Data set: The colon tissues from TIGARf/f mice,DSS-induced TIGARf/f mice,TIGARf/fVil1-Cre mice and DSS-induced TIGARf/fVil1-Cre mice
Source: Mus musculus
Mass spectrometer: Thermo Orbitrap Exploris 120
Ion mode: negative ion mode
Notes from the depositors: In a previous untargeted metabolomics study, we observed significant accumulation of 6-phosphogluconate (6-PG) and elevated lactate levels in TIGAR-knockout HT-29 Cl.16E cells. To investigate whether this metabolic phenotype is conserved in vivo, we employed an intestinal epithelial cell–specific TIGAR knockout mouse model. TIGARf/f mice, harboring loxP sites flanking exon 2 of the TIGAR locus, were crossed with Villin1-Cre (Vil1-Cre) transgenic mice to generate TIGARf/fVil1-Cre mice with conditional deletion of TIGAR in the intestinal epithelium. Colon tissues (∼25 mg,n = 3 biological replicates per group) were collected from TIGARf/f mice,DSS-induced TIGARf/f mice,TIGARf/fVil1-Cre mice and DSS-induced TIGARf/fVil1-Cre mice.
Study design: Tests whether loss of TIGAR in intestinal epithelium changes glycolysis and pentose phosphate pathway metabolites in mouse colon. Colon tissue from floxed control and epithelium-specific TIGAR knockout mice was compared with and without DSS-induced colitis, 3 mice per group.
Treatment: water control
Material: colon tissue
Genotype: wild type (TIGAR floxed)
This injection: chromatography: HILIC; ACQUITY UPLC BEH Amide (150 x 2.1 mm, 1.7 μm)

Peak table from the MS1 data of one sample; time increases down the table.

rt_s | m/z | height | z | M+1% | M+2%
272 | 121.9441 | 2.1e5 | - | - | -
272 | 272.9442 | 2.0e5 | - | - | -
272 | 80.9652 | 1.6e5 | - | - | -
272 | 488.0911 | 1.4e5 | - | - | -
273 | 186.9246 | 7.3e5 | - | - | -
273 | 198.8090 | 6.1e5 | 1 | 10 | 97
273 | 128.8921 | 4.7e5 | - | - | -
273 | 268.8010 | 4.2e5 | - | - | -
273 | 139.9846 | 3.8e5 | - | - | -
273 | 264.7809 | 3.5e5 | - | - | -
273 | 202.8032 | 3.3e5 | - | - | -
273 | 260.7869 | 3.3e5 | - | - | -
273 | 266.8039 | 3.0e5 | - | - | -
273 | 270.7980 | 2.9e5 | - | - | -
273 | 232.9650 | 2.7e5 | - | - | -
273 | 206.9746 | 2.4e5 | - | - | -
273 | 79.9573 | 2.2e5 | - | - | -
273 | 208.8453 | 1.8e5 | - | - | -
273 | 204.8253 | 1.8e5 | - | - | -
273 | 266.7780 | 1.6e5 | - | - | -
273 | 150.8867 | 1.5e5 | - | - | -
273 | 247.9220 | 1.4e5 | - | - | -
273 | 151.0261 | 1.3e5 | - | - | -
273 | 278.7579 | 1.3e5 | - | - | -
273 | 153.0016 | 1.2e5 | - | - | -
273 | 159.8452 | 6.8e5 | - | - | -
273 | 192.9586 | 5.6e5 | - | - | -
273 | 262.7840 | 5.3e5 | - | - | -
273 | 178.8590 | 3.5e5 | - | - | -
273 | 198.9075 | 3.2e5 | - | - | -
273 | 210.8423 | 1.8e5 | - | - | -
273 | 152.8837 | 1.4e5 | - | - | -
273 | 181.0003 | 1.3e5 | - | - | -
273 | 194.9059 | 5.6e5 | - | - | -
273 | 180.8597 | 4.4e5 | - | - | -
273 | 177.8600 | 3.2e5 | - | - | -
273 | 176.8589 | 2.2e5 | - | - | -
273 | 177.9031 | 1.6e5 | - | - | -
273 | 108.9019 | 1.5e5 | - | - | -
274 | 179.8606 | 1.5e5 | - | - | -
274 | 276.9779 | 1.7e5 | - | - | -
274 | 177.0406 | 1.1e5 | - | - | -
274 | 213.0171 | 3.5e5 | - | - | -
274 | 208.9346 | 2.1e5 | - | - | -
274 | 281.0142 | 1.8e5 | - | - | -
274 | 241.0012 | 1.4e5 | - | - | -
274 | 312.9083 | 4.4e5 | 1 | 27 | 46
274 | 258.9209 | 3.2e5 | - | - | -
274 | 216.9648 | 2.1e5 | - | - | -
274 | 277.9312 | 1.8e5 | - | - | -
274 | 199.9539 | 1.7e5 | - | - | -
274 | 232.9247 | 1.7e5 | - | - | -
274 | 140.9759 | 1.1e5 | - | - | -
275 | 128.8922 | 9.2e5 | 1 | 16 | 4
275 | 180.0336 | 6.0e5 | - | - | -
275 | 197.9579 | 3.4e5 | - | - | -
275 | 330.9189 | 3.3e5 | 1 | 28 | 42
275 | 275.9352 | 2.6e5 | - | - | -
275 | 122.9758 | 1.5e5 | - | - | -
275 | 238.9128 | 1.5e5 | - | - | -
275 | 70.9461 | 1.3e5 | - | - | -
275 | 99.9258 | 1.2e5 | - | - | -
275 | 838.0066 | 1.2e5 | - | - | -
275 | 278.9284 | 1.2e5 | - | - | -
275 | 154.9474 | 1.2e5 | - | - | -
275 | 300.9681 | 1.2e5 | - | - | -
275 | 132.8864 | 3.9e5 | - | - | -
276 | 158.9094 | 7.7e5 | - | - | -
276 | 148.8638 | 6.2e5 | - | - | -
276 | 96.9221 | 3.5e5 | - | - | -
276 | 137.9867 | 2.2e5 | - | - | -
276 | 158.8467 | 2.2e5 | - | - | -
276 | 129.0193 | 1.4e5 | - | - | -
276 | 210.9316 | 1.2e5 | - | - | -
276 | 161.8422 | 6.6e5 | - | - | -
276 | 262.7840 | 4.2e5 | - | - | -
276 | 116.9286 | 3.3e5 | - | - | -
276 | 264.7810 | 2.9e5 | - | - | -
276 | 260.7870 | 2.3e5 | - | - | -
276 | 194.9556 | 1.9e5 | - | - | -
276 | 116.9178 | 1.8e5 | - | - | -
276 | 284.7748 | 1.5e5 | - | - | -
276 | 266.7780 | 1.4e5 | - | - | -
276 | 150.8867 | 1.4e5 | - | - | -
276 | 212.8393 | 1.2e5 | - | - | -
276 | 186.9247 | 9.0e5 | - | - | -
276 | 114.9205 | 4.9e5 | - | - | -
276 | 193.8542 | 4.3e5 | - | - | -
276 | 132.9002 | 4.1e5 | - | - | -
276 | 268.8009 | 3.8e5 | - | - | -
276 | 136.8631 | 3.6e5 | - | - | -
276 | 173.8856 | 3.6e5 | - | - | -
276 | 178.8227 | 3.1e5 | - | - | -
276 | 270.7980 | 2.9e5 | - | - | -
276 | 258.0553 | 2.6e5 | - | - | -
276 | 330.0694 | 2.5e5 | - | - | -
276 | 206.9746 | 2.5e5 | - | - | -
276 | 266.8038 | 2.3e5 | - | - | -
276 | 210.8423 | 2.2e5 | - | - | -
276 | 145.8657 | 2.2e5 | - | - | -
276 | 340.0799 | 2.0e5 | - | - | -
276 | 224.0677 | 1.3e5 | - | - | -
276 | 191.8581 | 8.8e5 | - | - | -
276 | 201.8020 | 7.7e5 | - | - | -
276 | 119.9470 | 5.8e5 | - | - | -
276 | 139.8970 | 5.5e5 | - | - | -
276 | 175.8284 | 5.5e5 | 1 | 17 | 9
276 | 89.0244 | 5.2e5 | - | - | -
276 | 120.0316 | 4.1e5 | - | - | -
276 | 143.8685 | 3.9e5 | - | - | -
276 | 141.8949 | 3.1e5 | - | - | -
276 | 203.0870 | 2.8e5 | - | - | -
276 | 232.9650 | 2.7e5 | - | - | -
276 | 198.9076 | 2.7e5 | - | - | -
276 | 71.0139 | 2.3e5 | - | - | -
276 | 121.9441 | 2.3e5 | - | - | -
276 | 170.8420 | 2.2e5 | - | - | -
276 | 171.8304 | 1.9e5 | - | - | -
276 | 382.9898 | 1.9e5 | - | - | -
276 | 147.8612 | 1.5e5 | - | - | -
276 | 268.1300 | 1.4e5 | - | - | -
277 | 216.8804 | 9.8e5 | - | - | -
277 | 225.9266 | 6.5e5 | - | - | -
277 | 218.8765 | 5.3e5 | - | - | -
277 | 223.8394 | 2.8e5 | - | - | -
277 | 256.8221 | 2.7e5 | - | - | -
277 | 325.0322 | 2.6e5 | - | - | -
277 | 93.0207 | 2.5e5 | - | - | -
277 | 258.8190 | 2.2e5 | - | - | -
277 | 84.9907 | 2.1e5 | - | - | -
277 | 220.8453 | 1.9e5 | - | - | -
277 | 154.8687 | 1.8e5 | - | - | -
277 | 265.8863 | 1.8e5 | - | - | -
277 | 157.8628 | 1.7e5 | - | - | -
277 | 253.8268 | 1.6e5 | - | - | -
277 | 220.8732 | 1.4e5 | - | - | -
277 | 222.8423 | 1.3e5 | - | - | -
277 | 245.8948 | 6.1e5 | - | - | -
277 | 144.8664 | 4.5e5 | - | - | -
277 | 146.8635 | 3.1e5 | - | - | -
277 | 243.8821 | 2.7e5 | - | - | -
277 | 245.8788 | 1.9e5 | - | - | -
277 | 352.0504 | 1.4e5 | - | - | -
277 | 186.8641 | 1.4e5 | - | - | -
277 | 299.8662 | 1.3e5 | - | - | -
277 | 297.8691 | 1.2e5 | - | - | -
277 | 190.8593 | 5.8e5 | - | - | -
277 | 192.8563 | 3.7e5 | - | - | -
277 | 349.0761 | 2.5e5 | - | - | -
277 | 118.9926 | 2.3e5 | - | - | -
277 | 217.8782 | 1.8e5 | - | - | -
278 | 112.9857 | 8.6e5 | - | - | -
278 | 171.8851 | 2.0e5 | - | - | -
279 | 212.7858 | 1.3e5 | - | - | -
279 | 218.7784 | 1.2e5 | - | - | -
279 | 123.9021 | 1.8e5 | - | - | -
280 | 116.9286 | 2.7e5 | - | - | -
280 | 216.7807 | 2.5e5 | 1 | 10 | -
280 | 201.8478 | 6.7e5 | - | - | -
280 | 167.8776 | 3.0e5 | - | - | -
280 | 214.7831 | 2.7e5 | - | - | -
280 | 170.8430 | 1.4e5 | - | - | -
280 | 203.8446 | 1.2e5 | - | - | -
280 | 87.0087 | 3.3e5 | - | - | -
280 | 112.9858 | 8.8e5 | - | - | -
281 | 374.9917 | 2.9e5 | - | - | -
281 | 266.1610 | 2.2e5 | - | - | -
281 | 116.9725 | 2.0e5 | - | - | -
281 | 89.0244 | 3.9e5 | - | - | -
281 | 169.8777 | 2.6e5 | - | - | -
281 | 396.2176 | 2.4e5 | - | - | -
281 | 152.0024 | 1.8e5 | - | - | -
282 | 172.8209 | 1.4e5 | - | - | -
282 | 524.2993 | 1.2e5 | 1 | 35 | -
282 | 120.0316 | 3.9e5 | - | - | -
283 | 245.0125 | 4.5e5 | 1 | 9 | -
283 | 219.9775 | 2.9e5 | - | - | -
284 | 243.1602 | 1.7e5 | 1 | 16 | -
284 | 87.0088 | 3.6e5 | - | - | -
284 | 222.1347 | 1.7e5 | - | - | -
284 | 367.0989 | 1.5e5 | - | - | -
284 | 244.9849 | 1.3e5 | - | - | -
284 | 99.0088 | 1.2e5 | - | - | -
284 | 160.0074 | 1.5e5 | - | - | -
284 | 118.9926 | 2.2e5 | - | - | -
284 | 129.0194 | 1.4e5 | - | - | -
285 | 255.0258 | 1.5e5 | - | - | -
285 | 120.0316 | 3.7e5 | - | - | -
285 | 89.0244 | 3.4e5 | - | - | -
285 | 116.9286 | 3.1e5 | - | - | -
285 | 167.8371 | 2.0e5 | - | - | -
285 | 243.8993 | 1.6e5 | - | - | -
285 | 153.8686 | 1.5e5 | - | - | -
285 | 144.8664 | 1.4e5 | - | - | -
286 | 190.8592 | 1.7e5 | - | - | -
286 | 222.9524 | 1.2e5 | - | - | -
286 | 162.8390 | 1.8e5 | - | - | -
286 | 194.8777 | 1.4e5 | - | - | -
287 | 201.8478 | 5.5e5 | - | - | -
287 | 119.9470 | 5.2e5 | - | - | -
